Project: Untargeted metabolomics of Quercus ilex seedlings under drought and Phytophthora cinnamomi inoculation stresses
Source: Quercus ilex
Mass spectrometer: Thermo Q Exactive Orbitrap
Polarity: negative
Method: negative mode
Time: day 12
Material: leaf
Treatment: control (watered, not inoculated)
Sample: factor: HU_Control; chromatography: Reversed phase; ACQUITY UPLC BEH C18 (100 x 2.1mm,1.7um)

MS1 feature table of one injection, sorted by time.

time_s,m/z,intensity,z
100,550.031,1.8e6,2
101,112.981,2.3e6,-
101,131.035,9.7e5,-
102,113.989,6.9e6,-
102,78.959,5.0e6,-
102,645.188,1.9e6,1
103,147.066,2.1e6,1
103,173.045,1.5e6,1
104,167.035,4.7e6,-
104,315.072,2.5e6,1
104,307.103,9.6e5,1
104,309.119,8.5e5,-
105,112.982,2.5e6,-
106,536.070,5.8e6,2
106,881.045,2.6e6,1
106,783.570,1.0e6,1
107,118.904,9.8e5,-
107,116.907,9.7e5,-
108,475.033,1.1e6,2
108,602.062,1.4e6,2
108,411.023,9.0e5,1
109,78.959,5.0e6,-
109,325.107,8.6e5,-
110,113.989,6.8e6,-
110,167.035,6.8e6,1
110,78.959,4.7e6,-
110,123.045,3.7e6,1
110,112.982,2.6e6,-
110,112.982,2.4e6,-
110,401.108,1.6e6,1
110,265.012,9.5e5,-
110,205.035,1.3e6,1
111,451.145,1.1e6,1
111,113.025,8.8e5,-
111,112.420,7.6e5,-
111,112.982,2.4e6,-
112,113.989,7.0e6,-
112,78.959,4.7e6,-
113,112.982,2.5e6,-
113,865.198,5.8e6,1
114,963.175,8.6e5,-
115,147.066,1.4e6,-
115,903.126,1.0e6,1
116,331.067,1.9e6,1
116,297.119,9.1e5,1
117,78.959,4.4e6,-
117,113.989,6.4e6,-
117,532.049,1.9e6,2
117,767.146,9.4e5,1
118,441.044,4.8e6,-
118,457.060,1.1e6,1
119,96.960,2.4e6,-
119,680.101,9.1e5,2
119,611.140,9.1e5,1
119,381.130,1.3e6,1
119,442.047,7.9e5,1
120,576.053,2.8e6,2
120,538.055,1.3e6,2
120,587.044,7.7e5,-
121,117.056,2.0e6,1
121,112.992,7.9e5,-
122,897.188,1.1e6,-
122,113.556,7.7e5,-
122,78.959,4.7e6,-
122,113.989,6.5e6,-
124,112.982,2.4e6,-
124,113.989,6.8e6,-
125,78.959,4.9e6,-
125,779.246,1.6e6,1
125,563.161,8.4e5,1
126,355.067,1.3e6,1
126,78.959,4.7e6,-
127,112.982,2.1e6,-
129,113.989,6.6e6,-
129,142.975,2.0e6,-
129,78.959,5.0e6,-
129,112.982,2.5e6,-
131,78.959,4.9e6,-
132,691.106,3.5e6,1
133,591.114,9.2e5,-
133,96.960,2.6e6,-
134,112.982,2.3e6,-
135,132.868,9.1e5,-
137,113.989,6.6e6,-
137,401.028,8.1e5,-
137,341.043,6.4e6,1
137,611.140,2.4e6,1
137,449.989,1.1e6,1
137,425.025,1.0e6,1
137,501.020,8.4e5,1
137,303.051,6.1e6,1
137,373.054,3.2e6,1
137,423.002,1.3e6,1
138,368.062,1.0e6,1
138,78.959,4.5e6,-
138,112.981,1.9e6,-
138,125.024,1.6e6,-
140,473.106,1.6e6,1
140,421.135,5.9e6,1
140,112.419,7.5e5,-
